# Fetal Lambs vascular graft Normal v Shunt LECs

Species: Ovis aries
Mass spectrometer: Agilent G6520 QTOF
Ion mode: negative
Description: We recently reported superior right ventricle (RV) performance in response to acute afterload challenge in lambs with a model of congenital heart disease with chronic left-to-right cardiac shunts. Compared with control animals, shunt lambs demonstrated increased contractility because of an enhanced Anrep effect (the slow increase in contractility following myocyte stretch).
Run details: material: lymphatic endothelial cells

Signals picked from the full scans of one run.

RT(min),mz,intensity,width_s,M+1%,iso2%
16.01,275.022,5.4e4,11,10,3
16.01,274.025,1.4e4,11,-,-
16.01,308.992,1.0e4,8,16,27
16.01,179.013,2.8e3,28,-,-
16.03,386.968,5.5e3,6,20,22
16.03,564.048,3.5e3,9,-,-
16.03,314.964,3.1e3,7,24,-
16.04,542.068,3.5e4,9,18,5
16.04,385.012,4.1e3,6,16,-
16.06,696.141,6.7e3,9,31,-
16.06,712.137,6.4e3,6,28,11
16.06,349.020,5.7e3,6,-,-
16.06,363.031,5.2e3,8,-,-
16.08,481.010,4.2e3,9,18,-
16.09,712.134,5.4e3,13,-,-
16.09,371.017,5.3e3,9,-,-
16.11,240.969,4.6e3,146,-,-
16.11,242.966,3.3e3,542,-,-
16.13,229.012,1.1e5,13,6,-
16.13,459.030,3.2e4,9,12,-
16.13,138.980,1.5e4,8,-,-
16.13,1036.146,6.8e3,10,39,20
16.14,423.006,7.2e3,10,14,-
16.14,437.037,5.2e3,4,13,-
16.14,173.010,4.1e3,11,-,-
16.16,401.024,5.4e4,9,9,-
16.16,595.018,2.9e3,8,-,-
16.16,424.974,2.9e3,9,-,-
16.18,806.121,1.8e4,17,31,11
16.18,78.959,5.6e3,15,-,-
16.18,145.015,2.8e3,12,-,-
16.19,171.006,1.6e5,13,4,-
16.19,343.019,3.6e4,10,-,-
16.19,391.571,2.8e4,16,31,-
16.19,192.991,9.6e3,17,-,-
16.19,978.142,9.5e3,11,38,-
16.19,235.005,6.2e3,224,-,-
16.19,365.002,6.0e3,11,-,-
16.21,784.150,3.5e5,15,32,8
16.23,207.013,2.1e4,24,-,-
16.24,489.040,1.7e4,10,14,-
16.24,392.072,9.3e3,17,-,-
16.24,437.053,8.2e3,9,7,-
16.24,528.052,6.4e3,16,-,-
16.26,431.035,3.4e4,9,13,5
16.26,1066.159,4.6e3,12,44,-
16.26,495.060,4.0e3,9,-,-
16.26,268.974,3.2e3,11,-,-
16.28,326.978,1.1e4,12,9,-
16.28,255.088,6.6e3,16,-,-
16.28,453.017,4.7e3,9,-,-
16.29,96.970,2.0e4,27,-,-
16.29,461.044,1.4e4,10,15,6
16.29,249.017,6.5e3,134,-,-
16.29,968.001,3.1e3,454,21,-
16.29,1044.176,2.9e3,11,-,-
16.29,264.038,2.7e3,15,-,-
16.31,240.972,4.7e3,10,-,-
16.31,455.095,4.5e3,18,-,-
16.33,525.070,1.2e4,11,10,-
16.33,541.032,4.9e3,13,-,-
16.33,1074.187,4.7e3,11,42,14
16.33,168.991,3.2e3,15,-,-
16.33,190.975,3.0e3,15,-,-
16.34,259.022,1.8e5,16,7,2
16.34,265.042,3.1e4,16,-,-
16.34,782.131,4.2e3,18,-,-
16.36,519.051,4.0e4,12,15,-
16.36,698.121,1.2e4,16,29,8
16.38,549.061,6.2e4,10,16,5
16.38,555.080,1.1e4,9,-,-
16.38,221.019,8.5e3,106,-,-
16.38,363.009,7.5e3,12,-,-
16.38,571.041,6.8e3,11,20,-
16.38,831.071,2.7e3,10,35,-
16.39,289.033,2.0e5,12,9,2
16.39,356.989,3.9e4,12,9,8
16.39,579.071,3.0e4,10,19,7
16.39,199.001,8.5e3,14,5,-
16.39,861.080,2.6e3,8,30,-
16.41,386.999,4.9e4,10,10,8
16.41,378.971,5.0e3,13,10,-
16.41,601.052,3.3e3,12,24,-
16.41,669.008,3.1e3,10,19,17
16.41,367.009,2.8e3,13,21,-
16.44,408.980,5.2e3,10,-,-
16.44,118.942,3.8e3,13,-,-
16.46,160.961,3.1e3,15,-,-
16.51,444.022,6.3e3,8,-,-
16.53,636.094,7.1e3,12,25,-
16.53,606.080,5.8e3,14,24,-
16.63,121.029,1.3e5,21,-,-
16.63,512.080,4.5e3,12,-,-
16.64,368.036,2.8e4,16,18,4
16.64,384.009,3.2e3,14,-,-
16.64,428.045,3.2e3,13,24,-
16.64,753.077,2.5e3,11,-,-
16.66,346.056,4.9e5,13,12,2
16.66,693.117,8.5e4,10,26,7
16.66,715.097,1.9e4,10,27,11
16.66,77.040,9.1e3,20,-,-
16.66,1040.177,7.9e3,8,42,-
16.66,134.047,6.3e3,15,9,-
16.66,1062.158,5.0e3,9,45,27
16.68,165.019,9.5e4,21,9,2
16.68,122.033,1.0e4,20,11,-
16.68,737.079,3.3e3,12,34,18
16.68,386.034,2.7e3,13,35,20
16.69,424.031,4.6e3,16,21,11
16.69,211.001,3.8e3,14,-,-
16.71,534.061,2.7e3,14,-,-
17.04,174.948,4.7e3,19,-,-
17.09,234.913,2.6e3,13,-,-
17.18,217.002,3.5e3,270,-,-
17.19,133.013,3.3e3,7,-,-
17.31,207.066,3.0e3,80,-,-
17.34,116.025,1.1e4,23,-,-
17.34,219.010,5.2e3,13,-,-
17.36,197.039,6.9e4,24,-,-
17.36,221.022,8.3e3,63,-,-
17.36,174.016,2.6e3,13,-,-
17.36,134.036,2.5e3,24,-,-
17.39,259.015,2.5e3,10,-,-
17.41,301.012,7.0e3,20,-,-
17.46,179.020,2.5e3,17,-,-
17.48,378.989,5.7e3,26,22,-
17.51,192.998,2.8e3,17,-,-
17.53,406.012,3.6e3,18,-,-
17.56,362.050,5.1e5,13,13,2
17.56,725.106,7.5e4,9,26,7
17.56,1088.163,6.3e3,7,37,16
17.56,769.069,4.8e3,11,25,11
17.56,235.008,4.7e3,9,-,-
17.56,150.042,3.7e3,13,-,-
17.58,384.030,3.7e4,17,15,5
17.58,747.087,2.2e4,10,27,8
17.58,440.026,7.7e3,16,20,11
17.58,400.005,4.3e3,16,-,-
17.58,1110.143,3.3e3,11,48,18
17.64,192.996,3.3e3,17,-,-
17.93,784.148,7.1e3,15,34,11
17.94,172.957,8.2e3,31,-,-
17.96,232.924,2.9e3,20,-,-
17.98,154.947,6.9e3,27,-,-
18.01,133.014,2.8e3,11,-,-
18.08,197.039,7.9e3,8,-,-
18.08,378.989,3.5e3,11,18,-
18.08,456.968,2.6e3,7,-,-
18.09,316.972,1.0e4,10,-,-
18.09,352.994,3.0e3,10,-,-
18.11,318.977,4.3e3,16,12,-
18.13,574.994,6.1e3,12,20,10
18.16,195.049,2.6e3,19,-,-
18.19,275.017,3.5e5,15,7,2
18.19,551.040,8.1e4,11,14,6
18.19,296.997,3.3e4,16,10,5
18.19,573.020,1.9e4,12,17,-
18.19,595.000,4.6e3,14,21,-
18.19,257.006,4.4e3,16,-,-
18.19,312.972,3.8e3,16,-,-
18.21,475.028,5.5e3,8,19,-
18.21,849.043,4.6e3,10,29,15
18.23,177.040,5.7e3,15,-,-
18.23,235.006,5.2e3,83,12,-
18.29,489.021,1.1e4,8,19,18
18.29,467.043,6.6e3,9,17,-
18.29,511.000,2.5e3,9,-,-
18.31,391.032,6.3e4,9,14,4
18.31,390.035,1.5e4,9,-,-
18.31,303.011,4.5e3,13,-,-
18.31,85.030,4.1e3,15,-,-
18.31,194.989,2.6e3,13,-,-
18.33,173.009,4.8e4,14,8,-
18.33,117.019,1.8e4,14,6,-
18.33,212.998,1.2e4,10,-,-
18.33,405.024,1.0e4,8,20,16
18.33,147.030,8.6e3,14,9,-
18.34,191.020,3.9e5,14,7,2
18.34,129.019,1.6e4,14,9,-
18.34,111.009,1.4e4,14,11,-
18.34,154.998,1.1e4,14,10,-
18.34,73.030,2.7e3,11,-,-
18.36,1018.089,9.2e3,10,40,13
18.36,214.995,5.7e3,10,-,-
18.36,1040.057,3.9e3,10,34,29
18.38,957.066,3.6e3,4,-,-
18.39,958.055,3.6e3,8,32,-
18.44,309.506,1.6e4,12,21,-
18.44,294.993,7.8e3,16,16,-
18.44,780.021,4.5e3,15,26,-
18.46,742.067,4.7e5,10,24,6
18.46,620.019,1.6e5,11,19,5
18.46,641.999,6.3e3,11,23,7
18.46,408.010,3.3e3,11,17,-
18.48,764.046,3.4e4,12,28,11
18.48,753.058,1.0e4,9,53,-
18.48,663.977,3.5e3,12,29,-
18.48,134.047,3.0e3,11,-,-
18.49,484.963,2.7e3,11,20,-
18.54,928.059,2.7e4,8,30,10
18.54,193.007,3.1e3,5,-,-
18.56,950.038,7.4e3,9,36,-
18.58,222.939,2.5e3,14,-,-
18.59,377.009,2.8e3,12,-,-
18.59,207.064,2.7e3,30,-,-
18.61,226.941,9.1e3,12,-,-
18.61,384.996,3.7e3,8,-,-
18.63,184.985,1.6e5,17,3,2
18.63,370.977,1.1e5,10,8,3
18.63,394.924,2.4e4,9,14,7
18.63,392.957,1.7e4,10,11,-
18.63,207.003,7.5e3,15,13,-
18.63,378.963,4.2e3,7,-,-
18.63,96.970,3.9e3,16,-,-
18.63,461.009,2.8e3,13,14,-
18.64,206.966,1.6e4,13,-,-
18.64,578.948,6.0e3,7,-,-
18.64,414.936,2.8e3,14,-,-
18.66,263.035,4.0e3,182,-,-
18.66,472.899,2.5e3,14,-,-
18.74,154.961,3.3e3,5,-,-
18.78,412.933,4.6e3,10,-,-
18.79,633.988,9.2e3,10,24,21
18.79,430.943,5.9e3,9,15,-
18.79,207.064,2.6e3,20,-,-
18.81,612.012,1.7e4,10,18,6
18.81,262.962,1.4e4,13,-,-
18.84,340.942,6.5e3,9,-,-
18.84,174.948,2.9e3,15,-,-
18.86,853.048,2.5e4,10,24,8
18.86,875.022,1.8e4,10,39,23
18.86,508.010,9.6e3,13,35,24
18.86,437.006,8.9e3,9,42,-
18.86,158.925,4.6e3,14,-,-
18.86,897.002,3.6e3,9,42,29
18.86,440.038,3.0e3,13,-,-
18.88,426.021,4.5e5,13,12,3
18.88,447.996,5.5e4,13,21,11
18.88,441.039,1.2e4,13,-,-
18.88,346.054,8.6e3,14,14,-
18.88,408.009,4.5e3,13,23,-
18.88,463.975,4.0e3,13,-,-
18.89,503.997,9.2e3,12,21,-
18.89,263.032,4.6e3,4,-,-
18.93,469.981,2.8e3,15,-,-
18.93,372.970,2.6e3,10,22,18
18.94,487.978,4.1e3,15,31,-
18.98,476.988,4.1e3,8,44,-
19.04,235.009,4.4e3,15,-,-
19.04,156.937,4.3e3,18,-,-
19.13,334.956,3.0e4,9,8,4
19.13,148.964,1.1e4,10,5,-
19.13,376.912,9.2e3,10,15,17
19.13,188.949,4.1e3,13,-,-
19.13,246.942,3.4e3,9,-,-
19.13,356.935,3.4e3,8,-,-
19.13,436.874,3.3e3,11,22,-
19.14,166.974,6.8e4,11,5,-
19.14,78.959,2.7e4,11,-,-
19.14,695.937,1.4e4,10,28,24
19.14,394.921,1.1e4,11,13,9
19.14,347.466,3.6e3,11,37,-
19.14,717.918,3.4e3,11,41,24
19.14,589.974,3.2e3,22,-,-
19.14,248.970,2.9e3,84,23,-
19.14,268.920,2.6e3,11,-,-
19.16,226.941,6.9e3,17,-,-
19.16,607.922,2.8e3,11,27,-
19.16,1034.952,2.5e3,14,39,32
19.19,505.986,5.5e4,21,14,-
19.19,587.976,1.6e4,21,30,-
19.19,263.475,7.1e3,21,33,-
19.19,623.943,4.4e3,23,33,-
19.21,527.957,6.3e4,21,27,18
19.21,244.954,9.1e3,18,-,-
19.21,134.047,8.5e3,23,12,-
19.21,392.902,5.1e3,21,-,-
19.21,528.458,4.4e3,13,27,-
19.23,516.972,5.4e3,15,52,-
19.24,549.938,8.4e3,23,27,21
19.24,322.929,7.1e3,11,20,14
19.24,400.906,2.5e3,13,27,-
19.26,645.925,2.5e3,22,40,38
19.31,240.969,4.9e3,204,-,-
19.36,192.993,2.6e3,16,-,-
19.41,235.011,3.6e3,17,-,-
19.46,121.029,1.8e4,43,-,-
19.48,165.019,1.4e4,44,12,-
19.49,232.925,2.6e3,36,-,-
19.53,207.065,2.8e3,39,-,-
19.53,242.968,2.5e3,9,-,-
19.56,235.005,3.8e3,9,-,-
19.56,983.991,2.6e3,12,-,-
19.59,485.974,5.7e3,14,-,-
19.59,244.960,3.5e3,33,-,-
19.63,158.925,4.5e3,17,-,-
19.63,479.971,3.9e3,13,21,12
19.64,442.016,3.8e5,12,13,3
19.64,885.038,1.7e4,9,25,8
19.64,479.967,3.8e3,16,21,12
19.66,463.990,6.6e4,12,22,12
19.66,453.001,1.3e4,10,41,-
19.66,907.014,8.7e3,9,46,28
19.66,424.004,3.9e3,14,-,-
19.68,519.992,9.9e3,14,22,-
19.68,362.049,8.0e3,14,19,-
19.69,424.559,2.8e3,19,-,-
19.73,803.986,5.2e3,8,-,-
19.74,782.010,7.8e3,9,30,10
19.74,850.126,4.5e3,17,-,-
19.74,235.011,3.6e3,5,-,-
19.79,376.942,3.1e3,10,-,-
19.81,338.988,2.1e5,10,7,3
19.81,398.954,1.2e4,10,12,11
19.81,700.961,5.1e3,8,23,-
19.81,458.921,3.8e3,11,20,-
19.81,241.005,3.1e3,8,-,-
19.81,678.983,2.7e3,8,-,-
19.81,96.969,2.5e3,11,-,-
19.83,360.968,2.2e4,10,8,-
19.91,207.009,6.0e3,398,-,-
19.94,414.544,9.5e3,13,-,-
19.96,433.538,4.4e3,13,33,-
19.98,830.095,4.9e4,13,33,26
19.98,819.102,7.9e3,10,76,-
19.98,846.071,5.6e3,12,-,-
19.98,850.078,4.2e3,11,42,88
19.98,399.098,3.4e3,14,-,-
19.98,830.592,2.5e3,10,52,-
19.99,808.118,6.2e5,12,28,11
19.99,403.555,3.0e5,12,29,-
19.99,673.062,4.5e3,11,-,-
19.99,408.013,4.0e3,12,-,-
19.99,336.028,3.6e3,15,-,-
19.99,461.053,3.4e3,12,17,-
19.99,235.011,3.2e3,11,-,-
19.99,346.055,2.7e3,15,-,-
19.99,201.025,2.5e3,327,-,-
20.01,134.047,1.2e4,13,-,-
20.01,728.149,6.0e3,12,36,-
20.01,415.045,3.4e3,14,-,-
20.01,393.535,3.4e3,15,50,-
20.02,381.087,2.6e3,12,23,-
20.04,676.035,1.9e4,10,59,-
20.04,687.024,6.2e3,9,61,-
20.04,792.102,3.6e3,13,30,-
20.07,192.993,2.8e3,90,-,-
20.11,521.982,6.1e4,17,14,4
20.11,271.472,6.8e3,17,29,-
20.11,760.077,5.4e3,12,28,18
20.11,464.987,3.4e3,21,-,-
20.12,543.952,5.7e4,18,28,-
20.12,776.107,3.4e4,11,29,16
20.12,388.543,5.7e3,10,27,-
20.14,387.550,2.1e4,11,34,-
20.14,798.085,7.9e3,11,41,31
20.14,758.059,2.7e3,11,30,-
20.14,465.984,2.4e3,21,-,-
20.17,545.951,9.2e3,20,-,-
20.17,603.970,7.3e3,19,35,-
20.17,532.967,4.7e3,15,33,-
20.17,544.454,4.0e3,12,-,-
20.17,644.017,2.8e3,12,56,-
20.19,744.082,2.2e4,14,28,9
20.19,565.933,6.8e3,19,30,19
20.19,235.008,3.6e3,13,-,-
20.19,605.986,2.7e3,19,-,-
20.24,766.101,1.5e4,15,30,15
20.24,382.549,1.1e4,15,-,-
20.24,371.537,5.2e3,10,30,-
20.29,383.051,3.0e3,19,45,-
20.41,414.539,3.1e3,9,15,-
20.42,249.018,6.4e3,416,12,-
20.51,426.021,7.2e3,11,14,-
20.61,184.985,6.4e3,9,-,-
20.61,638.029,2.9e3,92,-,-
20.64,336.898,4.1e3,33,-,-
20.67,235.011,3.1e3,13,-,-
20.86,406.541,3.4e3,11,42,-
20.96,235.013,3.0e3,26,-,-
21.16,623.918,3.2e3,17,-,-
21.17,311.456,3.6e3,17,23,-
23.24,765.100,3.0e3,13,56,-
23.36,235.025,2.4e3,23,-,-
23.72,414.868,2.5e3,15,-,-
23.86,235.022,2.6e3,31,-,-
23.89,116.958,3.2e3,310,-,-
24.02,414.868,2.7e3,17,-,-
24.14,235.024,2.5e3,31,-,-
24.31,258.920,4.0e3,249,-,-
24.37,194.937,3.1e3,229,-,-
24.37,335.901,3.1e3,136,-,-
24.46,194.880,2.7e3,18,-,-
24.69,156.946,2.6e3,139,-,-
24.76,396.863,1.0e4,243,-,-
24.76,534.807,3.8e3,203,-,-
24.77,398.862,2.7e3,237,-,-
24.79,476.839,2.7e3,214,34,-
24.89,292.891,5.8e3,250,-,-
24.89,310.901,2.5e3,171,-,-
